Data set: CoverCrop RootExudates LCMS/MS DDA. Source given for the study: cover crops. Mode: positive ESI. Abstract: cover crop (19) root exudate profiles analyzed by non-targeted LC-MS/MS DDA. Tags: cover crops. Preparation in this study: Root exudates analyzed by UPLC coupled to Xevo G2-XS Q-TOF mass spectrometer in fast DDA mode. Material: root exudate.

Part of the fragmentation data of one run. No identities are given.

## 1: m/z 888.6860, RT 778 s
<pre>
[133.0909,100]
[186.1250,24]
[284.3570,24]
[298.3231,23]
[417.3683,25]
[459.2541,31]
[609.7424,24]
[716.5405,40]
[724.4326,29]
[725.3289,31]
[747.1511,31]
[776.1755,26]
[776.9368,29]
[799.6450,43]
[800.5419,42]
[807.5523,37]
[821.5944,30]
[832.8870,26]
[843.6305,25]
[843.6516,33]
[847.9725,25]
[865.3632,46]
</pre>

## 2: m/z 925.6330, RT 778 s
<pre>
[175.1288,5]
[186.1159,5]
[311.3356,5]
[361.2422,4]
[371.0058,4]
[391.2209,5]
[453.3583,4]
[542.9285,5]
[640.7531,5]
[698.4737,7]
[703.6041,5]
[729.5083,5]
[791.5218,4]
[844.9454,5]
[863.3255,4]
[890.4434,4]
[891.6544,5]
[896.4795,5]
[896.9697,8]
[908.9164,5]
[918.0011,4]
[925.6266,100]
</pre>

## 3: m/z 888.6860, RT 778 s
<pre>
[278.9017,23]
[341.3445,23]
[341.3636,100]
[355.0648,29]
[391.3520,23]
[495.3038,29]
[641.7945,31]
[806.9708,38]
[821.5845,27]
[826.5604,26]
[829.5582,29]
[843.6161,40]
[871.5104,27]
[880.6042,31]
</pre>

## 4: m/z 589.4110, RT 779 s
<pre>
[131.0598,23]
[135.1163,23]
[147.1061,25]
[203.0267,23]
[250.1761,26]
[255.2368,20]
[284.2765,49]
[313.2331,100]
[335.0426,100]
[343.2242,22]
[365.2207,21]
[373.1168,25]
[398.4128,45]
[410.7441,23]
[427.4071,24]
[446.2703,37]
[454.3439,32]
[472.2423,21]
[489.1687,22]
[508.9634,26]
[510.2773,21]
[517.0581,41]
[528.4331,23]
[554.3953,24]
</pre>

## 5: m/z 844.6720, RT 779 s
<pre>
[89.0596,5]
[99.1101,5]
[117.0935,6]
[131.0687,5]
[133.0797,17]
[133.0849,6]
[155.1856,6]
[362.2148,7]
[385.3683,5]
[410.3297,5]
[442.2587,6]
[455.3123,7]
[465.2997,6]
[466.2929,10]
[545.1130,19]
[547.3278,7]
[548.3632,9]
[632.4708,7]
[662.7987,5]
[714.1761,5]
[777.5500,12]
[781.7352,7]
[799.5916,7]
[799.6203,18]
[800.3690,7]
[817.0408,9]
[827.6746,5]
[831.0357,5]
[844.6776,100]
</pre>

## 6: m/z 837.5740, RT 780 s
<pre>
[177.0235,6]
[226.2158,3]
[289.0943,3]
[295.1016,3]
[357.0798,3]
[359.0863,3]
[400.3068,3]
[429.8079,3]
[465.2042,6]
[478.3114,5]
[521.1047,3]
[527.3650,4]
[531.5476,6]
[625.8669,6]
[641.5175,4]
[662.1036,3]
[667.4237,4]
[720.5189,3]
[737.5688,3]
[744.3148,3]
[753.9487,4]
[779.5707,3]
[793.5527,4]
[807.4047,4]
[809.4966,4]
[837.5754,100]
</pre>

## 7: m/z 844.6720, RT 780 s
<pre>
[99.0772,4]
[111.1209,4]
[125.8583,5]
[133.0866,4]
[339.1554,4]
[353.2129,4]
[495.3346,8]
[497.3813,8]
[513.4297,6]
[525.4434,9]
[550.2318,4]
[589.3604,4]
[619.4319,4]
[626.9929,15]
[655.9117,7]
[675.9030,4]
[766.4217,5]
[801.3932,4]
[836.5273,4]
[844.6826,100]
</pre>

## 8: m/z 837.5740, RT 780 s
<pre>
[123.1209,5]
[145.0827,9]
[283.0586,5]
[296.1534,6]
[439.1915,8]
[441.3081,5]
[443.1906,6]
[469.9094,5]
[550.2814,5]
[575.8956,12]
[590.8066,6]
[616.6864,15]
[683.0991,7]
[734.3255,6]
[736.5301,7]
[769.5016,5]
[793.3171,9]
[803.5385,5]
[821.4395,5]
[822.6882,7]
[829.4932,6]
[837.5743,100]
</pre>

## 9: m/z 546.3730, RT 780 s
<pre>
[122.0728,4]
[160.0729,3]
[210.1323,5]
[210.1869,100]
[210.2006,14]
[218.0968,3]
[227.2188,17]
[227.2268,5]
[336.2203,2]
[338.3126,3]
[349.2061,2]
[376.3153,4]
[391.2811,3]
[392.2625,3]
[475.4133,3]
[482.2780,2]
[501.3161,6]
[502.3284,3]
[505.3581,2]
[505.3800,3]
[507.2806,4]
[529.4236,3]
[537.1131,5]
[546.3717,6]
</pre>

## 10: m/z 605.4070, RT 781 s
<pre>
[91.0555,44]
[119.0830,23]
[163.0812,28]
[180.9060,22]
[186.0858,23]
[207.1252,23]
[259.2594,100]
[298.1732,21]
[300.2376,23]
[308.2917,41]
[344.2974,33]
[350.7126,73]
[371.3241,78]
[394.2718,23]
[402.1544,28]
[433.2910,23]
[437.2115,21]
[437.2345,48]
[493.1864,28]
[514.8779,50]
[558.3798,23]
[560.3944,23]
[564.5035,24]
[574.8806,24]
</pre>

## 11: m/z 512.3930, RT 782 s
<pre>
[95.0911,36]
[131.0766,33]
[133.0816,19]
[133.0908,100]
[133.0967,33]
[149.0341,18]
[166.1242,17]
[213.0746,16]
[213.1733,45]
[214.1624,44]
[234.1402,24]
[247.0072,17]
[247.1108,18]
[256.2654,19]
[257.2660,19]
[295.1800,23]
[299.9598,18]
[322.1194,34]
[329.1799,34]
[387.2779,18]
[396.1042,63]
[471.3213,18]
[471.3712,44]
[494.1008,16]
</pre>

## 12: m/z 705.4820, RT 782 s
<pre>
[189.1577,5]
[280.1494,4]
[311.2239,4]
[314.7426,6]
[355.1812,5]
[430.0757,5]
[457.3230,6]
[507.3699,4]
[513.1302,4]
[525.0942,4]
[547.3394,4]
[612.2755,4]
[640.4690,4]
[661.5333,4]
[666.7537,4]
[677.4247,5]
[678.7947,5]
[705.4899,100]
</pre>

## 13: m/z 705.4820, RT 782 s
<pre>
[64.9767,9]
[106.9677,8]
[177.1647,10]
[191.0205,11]
[342.0754,8]
[367.1273,9]
[418.2600,12]
[426.7663,9]
[489.3098,8]
[500.8388,11]
[553.8582,10]
[564.4703,9]
[569.4612,11]
[588.3708,8]
[602.1083,17]
[616.9775,13]
[632.2111,20]
[660.3764,9]
[689.3958,9]
[705.4783,100]
</pre>

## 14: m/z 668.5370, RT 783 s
<pre>
[97.1049,39]
[105.0690,34]
[133.0824,34]
[133.0916,71]
[177.1016,34]
[177.1142,42]
[245.0691,47]
[281.0994,36]
[283.2659,36]
[307.2355,37]
[311.2095,37]
[336.2928,34]
[341.3445,54]
[366.2179,53]
[424.1698,100]
[448.2977,41]
[529.4749,42]
[574.4624,42]
[600.0845,31]
[607.0593,32]
[622.4923,34]
[623.4896,41]
[624.4968,42]
[624.5126,31]
</pre>

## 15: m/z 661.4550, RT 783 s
<pre>
[169.0988,5]
[189.1601,5]
[252.1764,6]
[253.1725,5]
[356.7289,6]
[379.2051,5]
[387.1288,5]
[393.2455,6]
[416.3251,5]
[447.2882,5]
[458.3773,7]
[485.3382,5]
[490.7259,5]
[591.4468,7]
[600.5374,5]
[642.4257,5]
[654.4876,5]
[661.4572,100]
</pre>

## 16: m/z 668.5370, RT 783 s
<pre>
[59.0467,30]
[80.9506,38]
[117.0952,40]
[123.1172,32]
[125.9307,30]
[133.0781,37]
[133.0890,57]
[150.9739,53]
[175.0541,38]
[177.1129,30]
[183.2219,88]
[214.8449,42]
[221.1354,30]
[233.1707,30]
[283.1710,33]
[284.2664,35]
[298.3250,43]
[303.1432,55]
[355.0612,42]
[381.7460,30]
[438.7016,30]
[447.4044,40]
[478.4805,87]
[527.3394,35]
[555.3325,30]
[624.5082,100]
[629.3690,30]
[668.5397,67]
</pre>

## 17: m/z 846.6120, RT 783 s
<pre>
[193.0908,5]
[343.1762,5]
[469.3498,8]
[538.1423,5]
[608.4769,6]
[612.1599,5]
[626.7387,11]
[665.4637,13]
[704.5670,19]
[718.5670,6]
[735.5375,6]
[765.9443,6]
[814.5401,6]
[816.3680,6]
[828.6171,8]
[846.6191,100]
</pre>

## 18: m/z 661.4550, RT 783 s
<pre>
[60.0550,44]
[89.0627,40]
[123.0801,29]
[133.1085,48]
[153.1339,29]
[233.1738,31]
[295.1754,32]
[297.2225,29]
[369.0795,29]
[399.0981,32]
[402.2838,34]
[405.1983,44]
[445.3153,35]
[450.3314,52]
[469.2914,42]
[489.4296,35]
[507.2344,32]
[530.3949,37]
[551.3268,37]
[571.5042,95]
[588.4508,100]
[621.3889,34]
[630.9197,68]
[631.3652,47]
</pre>

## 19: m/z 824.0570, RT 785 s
<pre>
[113.0606,2]
[120.0887,2]
[205.0774,2]
[239.0517,2]
[242.1486,2]
[387.8854,2]
[506.3397,2]
[561.8186,2]
[582.3133,3]
[616.1672,2]
[645.3958,3]
[645.4645,2]
[687.4664,9]
[707.2380,3]
[725.7753,2]
[727.0240,2]
[778.4819,5]
[779.4735,3]
[784.7510,3]
[824.0566,100]
</pre>

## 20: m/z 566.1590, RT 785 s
<pre>
[121.0640,38]
[163.1098,45]
[201.0897,49]
[208.1788,58]
[211.1729,38]
[223.0717,100]
[225.0592,34]
[246.2222,34]
[391.1117,34]
[399.1889,89]
[442.8095,98]
[443.8096,60]
[491.1536,40]
[526.9666,40]
</pre>

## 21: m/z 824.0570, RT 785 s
<pre>
[191.1754,2]
[227.1337,2]
[266.7870,2]
[329.1325,1]
[341.1741,3]
[367.2782,1]
[373.3098,2]
[397.3731,4]
[457.4189,3]
[498.5325,2]
[571.5707,1]
[613.4183,2]
[653.4867,1]
[680.4099,1]
[688.5013,1]
[690.3036,2]
[699.7216,5]
[712.6844,2]
[737.9924,4]
[777.4914,2]
[779.4696,2]
[781.4759,2]
[782.4724,2]
[806.5978,2]
[815.4691,1]
[824.0600,100]
</pre>

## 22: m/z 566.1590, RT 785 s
<pre>
[95.0855,43]
[112.8997,43]
[250.1890,39]
[254.1694,54]
[277.2478,48]
[300.3085,41]
[315.1682,54]
[331.2540,46]
[414.1670,52]
[441.8042,50]
[446.3788,100]
[485.4010,57]
[487.2881,43]
[525.3240,41]
[526.3583,72]
[538.3293,39]
[566.1656,39]
</pre>

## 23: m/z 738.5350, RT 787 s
<pre>
[140.0631,9]
[353.2784,7]
[375.3687,17]
[380.2517,8]
[402.2606,7]
[438.1119,8]
[465.3111,10]
[496.4832,13]
[505.3917,8]
[516.3406,8]
[517.2461,13]
[541.3950,9]
[559.2931,7]
[576.6543,13]
[617.2867,7]
[651.1011,7]
[696.8928,15]
[722.4402,11]
[738.5305,100]
</pre>

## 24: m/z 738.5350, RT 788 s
<pre>
[89.0596,53]
[149.1260,56]
[153.0377,50]
[179.1500,50]
[255.1328,67]
[311.2873,58]
[334.2379,56]
[335.2292,78]
[469.8044,53]
[482.2799,83]
[487.3230,83]
[491.2971,50]
[522.2968,100]
[557.0177,69]
[562.4621,50]
[576.9166,50]
[613.3704,78]
[683.0701,56]
[709.4116,72]
[716.4351,64]
</pre>

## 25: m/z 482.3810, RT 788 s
<pre>
[89.0587,1]
[116.0617,2]
[133.0872,5]
[133.0937,1]
[161.0996,2]
[176.9644,1]
[203.1770,1]
[239.1524,1]
[273.0497,1]
[278.2500,2]
[279.1399,1]
[315.1553,3]
[316.1553,1]
[350.7053,1]
[433.3954,1]
[437.3500,1]
[441.2285,4]
[441.2960,100]
[441.3109,47]
[442.3029,23]
[447.4288,2]
[482.3838,1]
</pre>

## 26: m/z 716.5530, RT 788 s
<pre>
[131.0785,7]
[135.1076,4]
[175.1276,7]
[213.1201,10]
[227.1337,5]
[282.2859,10]
[297.2533,11]
[319.2087,4]
[333.2221,6]
[364.2809,5]
[369.1818,4]
[416.1761,5]
[492.4799,6]
[518.4969,19]
[536.4734,9]
[536.5082,100]
[537.5084,35]
[552.9731,9]
[554.5234,98]
[555.5095,25]
[575.5076,10]
[636.4524,5]
[642.4835,5]
[654.5772,5]
[670.6351,4]
[672.4384,5]
[703.4943,11]
[704.4433,5]
</pre>

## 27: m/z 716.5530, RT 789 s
<pre>
[59.0500,5]
[59.0591,6]
[90.0546,4]
[132.9703,4]
[149.0999,6]
[151.1469,3]
[175.1344,3]
[247.2367,7]
[249.1619,5]
[278.2139,3]
[282.2848,5]
[405.1628,3]
[452.2615,4]
[464.9664,4]
[489.0867,6]
[503.3355,4]
[519.5021,5]
[532.4645,7]
[536.5043,100]
[536.5361,6]
[537.5054,18]
[554.5187,62]
[555.5329,8]
[672.4821,3]
[676.4467,6]
[681.3654,4]
[681.5372,5]
[689.4777,6]
[708.4592,4]
[716.5554,4]
</pre>

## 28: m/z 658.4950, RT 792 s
<pre>
[89.0632,27]
[133.0933,37]
[146.0624,22]
[217.1406,26]
[221.1313,29]
[233.1730,28]
[235.1255,56]
[267.1093,29]
[369.2749,57]
[459.2741,23]
[460.2937,52]
[497.3640,26]
[599.5275,33]
[648.0062,40]
[658.4932,100]
</pre>

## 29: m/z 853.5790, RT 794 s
<pre>
[339.2332,6]
[371.1026,5]
[422.3443,6]
[425.0393,7]
[445.1087,6]
[454.2819,5]
[515.2413,10]
[545.3228,8]
[581.2053,10]
[637.3234,7]
[679.6708,6]
[769.9775,6]
[771.9227,6]
[823.3046,8]
[853.5756,100]
</pre>

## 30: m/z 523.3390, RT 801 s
<pre>
[71.0888,100]
[107.0842,59]
[124.1232,76]
[136.1165,71]
[139.0431,62]
[163.1515,53]
[239.0653,85]
[261.2255,65]
[283.1819,71]
[358.0556,59]
[367.7848,68]
[402.0234,97]
[430.1414,59]
[436.0976,59]
[441.7926,65]
[467.2253,53]
[471.3595,65]
[489.2417,62]
[505.3253,62]
</pre>

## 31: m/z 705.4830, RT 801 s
<pre>
[137.1176,7]
[155.0706,5]
[170.0725,7]
[233.1740,7]
[283.1979,4]
[393.9537,5]
[399.9643,4]
[425.2975,4]
[433.0999,6]
[435.2579,7]
[441.3070,5]
[443.2470,4]
[466.3174,7]
[484.3918,4]
[516.4534,4]
[517.3838,5]
[533.4410,4]
[537.2551,4]
[539.2881,4]
[547.1645,4]
[553.2993,4]
[557.3847,14]
[559.4098,4]
[564.5016,4]
[624.2604,5]
[625.5352,4]
[645.4539,4]
[645.5579,4]
[647.2744,4]
[655.4325,4]
[663.4570,11]
[677.4799,4]
[678.4191,4]
[705.4901,100]
</pre>

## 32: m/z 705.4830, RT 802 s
<pre>
[74.1043,100]
[81.0717,88]
[87.0680,33]
[96.0803,42]
[117.0905,33]
[151.0656,36]
[175.1373,38]
[178.1115,31]
[211.1048,41]
[211.1832,31]
[266.1770,31]
[271.2345,31]
[303.2690,33]
[310.0005,44]
[313.0942,34]
[328.2519,33]
[333.1982,53]
[352.2354,31]
[385.1092,38]
[528.2990,47]
[529.5851,48]
[533.3723,31]
[549.2340,33]
[559.2880,33]
[607.3858,39]
[607.4022,33]
[621.4552,31]
[622.9553,31]
[634.4304,31]
[645.5490,77]
[661.4352,31]
[663.4649,39]
[669.5852,31]
[670.6215,70]
[675.4907,38]
[688.5129,36]
</pre>

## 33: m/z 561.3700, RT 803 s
<pre>
[93.0650,41]
[98.0730,61]
[137.1269,55]
[197.1700,50]
[203.1884,50]
[239.1891,75]
[277.1025,41]
[313.2026,55]
[318.3295,41]
[323.9404,43]
[403.2187,45]
[427.1987,41]
[495.1197,41]
[499.4992,50]
[518.4329,41]
[520.3665,41]
[520.4135,50]
[531.1644,43]
[544.3790,100]
[544.4110,43]
</pre>

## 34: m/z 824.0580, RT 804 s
<pre>
[166.0980,17]
[221.1763,11]
[470.3823,5]
[505.3239,5]
[505.3762,7]
[574.5722,14]
[575.4955,6]
[579.3375,6]
[724.4966,7]
[749.5074,11]
[757.4442,6]
[761.5852,5]
[781.4985,5]
[795.5246,6]
[798.7818,8]
[824.0604,100]
</pre>

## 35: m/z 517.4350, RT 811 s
<pre>
[124.0878,48]
[136.0900,42]
[165.1651,42]
[177.1644,98]
[243.2050,46]
[278.2570,40]
[305.9037,42]
[314.2457,69]
[331.2862,37]
[349.3040,40]
[418.0829,40]
[459.4203,100]
[459.4531,87]
[460.4050,42]
[499.4846,37]
</pre>

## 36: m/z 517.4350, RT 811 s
<pre>
[123.0817,49]
[157.1209,27]
[161.1294,30]
[179.1440,30]
[181.1179,29]
[207.0318,30]
[213.0926,39]
[281.0567,33]
[309.0992,36]
[336.2919,38]
[342.1940,39]
[348.3397,67]
[363.1758,27]
[390.1331,49]
[390.3762,36]
[419.2242,27]
[431.2758,33]
[458.3537,29]
[459.4205,100]
[459.4330,35]
[460.4168,30]
[500.2625,85]
[514.3079,38]
</pre>

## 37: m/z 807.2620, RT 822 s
<pre>
[74.0998,47]
[84.0764,37]
[229.1615,65]
[255.0766,41]
[277.1978,35]
[433.3196,49]
[437.4011,41]
[465.3801,45]
[507.3220,35]
[533.4466,55]
[653.2134,41]
[720.3987,43]
[726.5799,39]
[744.5675,41]
[745.5491,100]
</pre>

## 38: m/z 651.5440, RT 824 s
<pre>
[137.1354,50]
[143.0223,55]
[167.0757,32]
[177.1283,41]
[191.1745,34]
[215.1662,38]
[233.1519,48]
[250.2603,39]
[255.2112,36]
[309.1945,38]
[351.2229,48]
[358.2537,32]
[367.2432,46]
[393.3534,100]
[410.3999,38]
[472.3663,34]
[475.4541,36]
[477.4726,36]
[571.5316,34]
[595.4497,39]
[615.5978,46]
[616.4532,32]
[633.5229,32]
[634.6617,41]
</pre>

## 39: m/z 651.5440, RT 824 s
<pre>
[249.2179,68]
[255.2106,64]
[281.0529,79]
[299.2783,71]
[349.3845,64]
[363.1666,75]
[393.3509,96]
[438.3096,100]
[536.2928,82]
[560.5419,64]
[583.1907,64]
[598.5566,93]
[624.3383,64]
[633.6042,89]
</pre>

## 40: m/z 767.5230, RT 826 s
<pre>
[88.0437,23]
[100.1096,17]
[104.0753,38]
[109.1020,22]
[173.1247,47]
[252.1919,20]
[264.0011,21]
[292.1915,18]
[351.3011,38]
[438.8768,21]
[455.2991,19]
[598.3195,18]
[600.3142,19]
[623.4150,19]
[630.4965,26]
[704.4865,18]
[750.6956,18]
[767.5157,100]
</pre>
